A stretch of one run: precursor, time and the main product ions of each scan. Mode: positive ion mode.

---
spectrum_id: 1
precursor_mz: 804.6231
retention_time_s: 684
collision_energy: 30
mzs: [184.0733, 746.5689, 184.0523, 86.0965, 504.3473, 130.0013, 356.7433]
intensities: [100, 7, 5, 4, 3, 3, 2]

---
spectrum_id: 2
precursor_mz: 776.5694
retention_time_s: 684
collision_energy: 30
mzs: [184.0732, 603.5398, 146.9824, 585.4882, 504.3463, 502.3315, 185.0767, 86.0966, 623.4970, 271.1845]
intensities: [100, 17, 15, 12, 10, 8, 7, 7, 7, 6]

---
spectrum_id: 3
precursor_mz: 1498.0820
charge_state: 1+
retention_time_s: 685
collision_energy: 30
mzs: [184.0730, 276.6180, 410.3560, 169.7573, 175.5883]
intensities: [100, 7, 6, 6, 6]

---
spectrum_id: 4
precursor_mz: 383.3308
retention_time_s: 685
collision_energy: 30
mzs: [383.3309, 59.8868, 237.1910, 289.1512]
intensities: [100, 22, 20, 19]

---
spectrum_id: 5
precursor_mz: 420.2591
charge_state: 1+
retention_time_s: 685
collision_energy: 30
mzs: [142.4350, 50.7117, 54.9582, 57.6734, 57.1553]
intensities: [100, 97, 94, 94, 82]

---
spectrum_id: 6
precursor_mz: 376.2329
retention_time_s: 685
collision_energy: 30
mzs: [74.6762, 98.9907, 99.0439, 70.5407, 368.9549, 91.1674, 59.1189, 81.3255]
intensities: [100, 100, 99, 97, 96, 92, 90, 88]

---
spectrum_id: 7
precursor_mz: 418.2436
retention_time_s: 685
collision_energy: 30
mzs: [254.1527, 64.6308, 83.4677, 68.2770, 81.8788, 120.3212, 94.5280]
intensities: [100, 84, 82, 82, 78, 70, 69]

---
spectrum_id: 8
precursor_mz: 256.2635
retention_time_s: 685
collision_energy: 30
mzs: [256.2639, 199.1120, 150.9937, 67.9120]
intensities: [100, 23, 22, 22]

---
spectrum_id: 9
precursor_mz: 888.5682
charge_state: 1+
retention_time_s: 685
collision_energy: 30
mzs: [146.9821, 623.5005, 806.5628, 747.4968, 601.5232, 178.1628, 524.1567, 99.9791]
intensities: [100, 99, 86, 65, 27, 24, 23, 21]

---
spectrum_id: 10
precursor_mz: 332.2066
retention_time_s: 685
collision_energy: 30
mzs: [291.2052, 222.7609, 71.8385, 128.3807, 146.9691]
intensities: [100, 94, 91, 90, 88]

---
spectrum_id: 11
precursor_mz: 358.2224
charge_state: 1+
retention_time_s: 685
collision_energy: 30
mzs: [157.9603, 193.8658, 245.2304, 353.9029]
intensities: [100, 97, 92, 91]

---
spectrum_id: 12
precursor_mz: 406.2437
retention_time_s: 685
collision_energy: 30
mzs: [130.7802, 81.9188, 101.3445, 65.8930, 74.3789, 56.2911, 377.2374]
intensities: [100, 99, 93, 91, 87, 85, 80]

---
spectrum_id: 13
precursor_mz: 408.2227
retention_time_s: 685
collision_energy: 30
mzs: [195.1207, 68.3896, 178.4670, 230.4782, 162.5775, 77.3725, 105.5723, 60.7449, 88.6460, 93.8862]
intensities: [100, 87, 87, 83, 83, 82, 79, 78, 78, 74]

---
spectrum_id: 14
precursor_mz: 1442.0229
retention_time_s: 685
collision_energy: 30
mzs: [549.4871, 1098.4696, 753.2959, 643.0031, 611.5059]
intensities: [100, 47, 44, 44, 43]

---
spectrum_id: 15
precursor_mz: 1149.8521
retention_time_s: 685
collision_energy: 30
mzs: [184.0737, 320.9266, 656.9367, 668.6917, 247.2436, 424.1865, 956.2706, 811.0083, 554.1838, 161.9304]
intensities: [100, 25, 25, 25, 23, 22, 22, 22, 21, 19]

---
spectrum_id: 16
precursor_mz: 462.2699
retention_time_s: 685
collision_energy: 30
mzs: [102.1274, 167.6282, 51.3777, 422.2094, 66.7976, 69.8232, 141.2631, 276.8006, 64.8411]
intensities: [100, 74, 71, 69, 68, 68, 67, 66, 64]

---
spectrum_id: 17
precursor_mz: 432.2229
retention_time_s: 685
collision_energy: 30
mzs: [88.1121, 70.0288, 70.7597, 61.6762, 126.4587, 347.5560, 165.8177, 246.4100]
intensities: [100, 65, 65, 64, 61, 60, 59, 56]

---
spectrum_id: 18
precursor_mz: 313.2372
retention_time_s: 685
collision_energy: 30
mzs: [225.0930, 144.9404]
intensities: [100, 90]

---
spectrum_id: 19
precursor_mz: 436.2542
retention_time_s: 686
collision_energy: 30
mzs: [149.0237, 74.1500, 74.3449, 58.4224]
intensities: [100, 66, 61, 56]

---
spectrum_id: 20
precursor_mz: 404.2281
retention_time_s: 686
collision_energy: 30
mzs: [88.1121, 339.6457, 160.0748]
intensities: [100, 63, 61]

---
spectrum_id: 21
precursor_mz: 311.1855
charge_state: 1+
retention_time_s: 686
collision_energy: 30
mzs: [68.5639, 64.7295, 106.8382, 277.3589, 148.6821, 109.9998, 147.4962]
intensities: [100, 99, 94, 91, 86, 86, 80]

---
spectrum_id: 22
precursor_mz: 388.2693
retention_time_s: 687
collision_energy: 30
mzs: [88.1116, 144.0934, 216.2107, 100.9253, 105.8607, 364.9858]
intensities: [100, 83, 69, 69, 67, 66]

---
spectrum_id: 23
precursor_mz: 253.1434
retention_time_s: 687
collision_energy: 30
mzs: [192.8040, 224.9025, 162.1953, 52.0111]
intensities: [100, 85, 84, 83]

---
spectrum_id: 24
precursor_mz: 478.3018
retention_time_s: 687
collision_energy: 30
mzs: [88.1119, 63.0530, 117.8483, 250.9186]
intensities: [100, 29, 26, 23]

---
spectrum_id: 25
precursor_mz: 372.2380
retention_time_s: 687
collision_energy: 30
mzs: [88.1119, 111.8355, 191.0392, 221.3860, 177.4693, 65.4947, 197.7401]
intensities: [100, 51, 50, 49, 47, 46, 46]

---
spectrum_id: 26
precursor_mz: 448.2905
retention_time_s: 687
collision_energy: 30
mzs: [88.1119, 258.4944, 205.6628, 114.2992, 153.0912, 103.5863, 62.1782]
intensities: [100, 58, 51, 47, 46, 44, 43]

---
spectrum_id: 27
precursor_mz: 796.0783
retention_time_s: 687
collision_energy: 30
mzs: [184.0733, 86.0963, 124.9996]
intensities: [100, 3, 2]

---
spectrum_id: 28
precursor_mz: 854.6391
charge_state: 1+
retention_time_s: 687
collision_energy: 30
mzs: [184.0732, 415.3029]
intensities: [100, 8]

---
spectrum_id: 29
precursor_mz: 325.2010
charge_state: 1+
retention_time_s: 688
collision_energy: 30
mzs: [185.3684, 313.5508, 100.3609, 129.1984, 54.7883, 236.0555]
intensities: [100, 95, 94, 92, 84, 82]

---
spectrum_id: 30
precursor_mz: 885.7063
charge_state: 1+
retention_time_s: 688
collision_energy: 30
mzs: [184.0721, 807.0679, 269.5703, 175.4153, 104.1532, 323.3006]
intensities: [100, 83, 78, 74, 74, 74]

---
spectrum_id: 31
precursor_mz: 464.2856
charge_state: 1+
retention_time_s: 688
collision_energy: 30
mzs: [292.9072, 76.6719]
intensities: [100, 96]

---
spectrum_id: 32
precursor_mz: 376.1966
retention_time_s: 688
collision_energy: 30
mzs: [346.8815, 132.5648, 56.3753, 51.0332, 72.8734, 55.3263, 157.0874]
intensities: [100, 94, 93, 89, 84, 81, 79]

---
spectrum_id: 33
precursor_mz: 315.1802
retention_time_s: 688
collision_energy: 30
mzs: [219.0168, 71.3808, 187.7981, 71.7853, 87.3596, 57.5043]
intensities: [100, 93, 90, 89, 88, 83]

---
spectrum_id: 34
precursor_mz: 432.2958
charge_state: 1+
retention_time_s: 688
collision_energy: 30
mzs: [79.5701, 88.1121, 211.2597, 78.4790, 63.7971]
intensities: [100, 100, 81, 80, 76]

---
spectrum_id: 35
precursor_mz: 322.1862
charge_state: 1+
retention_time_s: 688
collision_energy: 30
mzs: [164.1675, 167.1951, 73.9271, 139.0990]
intensities: [100, 96, 87, 86]

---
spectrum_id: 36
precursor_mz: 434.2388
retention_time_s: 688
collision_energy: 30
mzs: [88.1122, 169.2192, 196.7788, 117.9147]
intensities: [100, 89, 80, 73]

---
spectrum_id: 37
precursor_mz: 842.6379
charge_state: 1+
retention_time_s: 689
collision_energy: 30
mzs: [184.0732, 784.5855, 659.5020, 185.0768, 124.9996, 146.9814, 331.1888, 215.0706, 148.1045]
intensities: [100, 7, 2, 2, 2, 2, 1, 1, 1]

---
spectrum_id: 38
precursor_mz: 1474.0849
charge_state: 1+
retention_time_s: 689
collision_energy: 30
mzs: [184.0732, 784.5883, 758.5759, 746.5699, 162.0050, 1393.7954, 185.0775]
intensities: [100, 6, 3, 2, 2, 2, 2]

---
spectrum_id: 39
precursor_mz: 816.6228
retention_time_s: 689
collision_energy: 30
mzs: [184.0733, 758.5701, 184.0524, 475.4189, 345.1272, 276.2419]
intensities: [100, 8, 4, 2, 2, 2]

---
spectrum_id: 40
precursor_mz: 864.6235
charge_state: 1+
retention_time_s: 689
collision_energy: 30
mzs: [637.5185, 184.0736, 353.3059, 170.0583, 108.9033, 431.7948]
intensities: [100, 44, 39, 29, 10, 10]

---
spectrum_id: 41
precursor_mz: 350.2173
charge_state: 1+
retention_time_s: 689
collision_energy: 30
mzs: [256.1671, 148.1845, 116.9829, 102.0916, 162.0273]
intensities: [100, 92, 91, 89, 84]

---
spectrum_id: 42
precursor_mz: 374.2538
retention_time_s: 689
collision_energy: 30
mzs: [213.8099, 88.1119, 214.8104, 125.8434]
intensities: [100, 97, 91, 86]

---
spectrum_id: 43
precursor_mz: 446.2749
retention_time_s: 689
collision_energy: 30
mzs: [88.1126, 52.1384, 109.4190, 350.0045, 66.4971, 80.2784, 95.1185]
intensities: [100, 55, 54, 52, 49, 49, 47]

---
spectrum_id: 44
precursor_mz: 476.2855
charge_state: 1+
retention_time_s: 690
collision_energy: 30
mzs: [56.5962, 438.8363, 59.6619, 158.0102, 71.1937, 311.4009, 65.2200, 116.2540, 51.6627, 108.4017]
intensities: [100, 92, 89, 84, 83, 83, 79, 77, 77, 75]

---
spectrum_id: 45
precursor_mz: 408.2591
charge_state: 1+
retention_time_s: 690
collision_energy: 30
mzs: [67.9439, 53.6624, 56.8083, 161.2848, 185.4831, 106.9650]
intensities: [100, 99, 96, 88, 84, 80]

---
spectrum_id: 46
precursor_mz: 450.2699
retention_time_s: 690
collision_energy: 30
mzs: [88.1122, 260.8473, 442.1656, 109.9887, 402.8448, 372.3117]
intensities: [100, 80, 78, 75, 71, 71]

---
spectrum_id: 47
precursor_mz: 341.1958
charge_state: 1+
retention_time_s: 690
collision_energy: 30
mzs: [59.2492, 96.6496, 125.4550, 72.0730]
intensities: [100, 96, 83, 79]

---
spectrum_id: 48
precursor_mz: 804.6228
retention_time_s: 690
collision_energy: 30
mzs: [184.0732, 746.5714, 491.7186, 449.6598]
intensities: [100, 6, 3, 3]

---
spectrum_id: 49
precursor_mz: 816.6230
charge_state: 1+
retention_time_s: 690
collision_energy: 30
mzs: [184.0730, 185.0761, 635.5008, 146.9819, 759.5582, 86.0962, 613.5228, 472.0077, 698.0132, 172.0607]
intensities: [100, 12, 11, 10, 9, 5, 3, 3, 2, 2]

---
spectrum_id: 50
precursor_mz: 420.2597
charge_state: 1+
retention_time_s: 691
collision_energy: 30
mzs: [65.4725, 88.1523, 167.2945, 249.9520]
intensities: [100, 85, 81, 79]

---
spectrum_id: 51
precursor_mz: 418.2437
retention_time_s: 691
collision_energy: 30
mzs: [88.1123, 115.3622, 50.4498, 71.2153, 196.6434, 139.5654, 51.8670]
intensities: [100, 75, 66, 62, 62, 59, 56]

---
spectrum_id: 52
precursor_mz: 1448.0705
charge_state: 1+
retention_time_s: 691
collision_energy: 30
mzs: [184.0733, 759.5726, 758.5746, 1015.9487, 792.1356, 919.5880, 837.8125]
intensities: [100, 9, 6, 6, 5, 5, 4]

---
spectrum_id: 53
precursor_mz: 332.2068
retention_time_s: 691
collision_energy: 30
mzs: [169.0856, 222.0562, 88.1019, 90.8607]
intensities: [100, 93, 81, 72]

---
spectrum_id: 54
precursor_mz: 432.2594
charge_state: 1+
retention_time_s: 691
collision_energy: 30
mzs: [88.1120, 400.2752, 114.6547, 168.6942, 160.3858, 146.9437, 84.3643]
intensities: [100, 61, 60, 59, 58, 57, 51]

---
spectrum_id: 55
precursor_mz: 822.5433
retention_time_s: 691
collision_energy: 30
mzs: [184.0732, 86.0963, 124.9997, 185.0763]
intensities: [100, 4, 2, 2]

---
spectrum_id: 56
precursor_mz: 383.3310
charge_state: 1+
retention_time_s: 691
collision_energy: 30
mzs: [383.3321, 88.1125, 138.0875, 183.7883, 133.9385, 83.0481]
intensities: [100, 25, 23, 22, 20, 20]

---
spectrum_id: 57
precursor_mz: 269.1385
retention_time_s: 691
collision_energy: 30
mzs: [165.0934, 152.0921, 69.9772, 217.7726]
intensities: [100, 80, 73, 68]

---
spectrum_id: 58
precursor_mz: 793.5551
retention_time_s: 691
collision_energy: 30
mzs: [184.0734, 652.5419, 146.9824, 86.9296, 623.4962, 670.0558, 249.9468, 143.1501, 193.1936, 263.7958]
intensities: [100, 75, 63, 25, 23, 19, 19, 18, 18, 18]

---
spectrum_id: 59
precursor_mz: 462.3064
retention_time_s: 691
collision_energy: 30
mzs: [88.1120, 55.1145, 85.1843, 110.5048, 86.5469, 58.0340]
intensities: [100, 93, 82, 81, 80, 78]

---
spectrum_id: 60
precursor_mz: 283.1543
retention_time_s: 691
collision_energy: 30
mzs: [160.4645, 260.4227, 182.1900, 96.6964, 61.2310, 85.6638, 115.5367]
intensities: [100, 99, 98, 97, 94, 89, 84]

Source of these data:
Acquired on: Thermo Orbitrap ID-X Tribrid
Method: positive mode lipidomics, C18
Run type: pooled QC
Run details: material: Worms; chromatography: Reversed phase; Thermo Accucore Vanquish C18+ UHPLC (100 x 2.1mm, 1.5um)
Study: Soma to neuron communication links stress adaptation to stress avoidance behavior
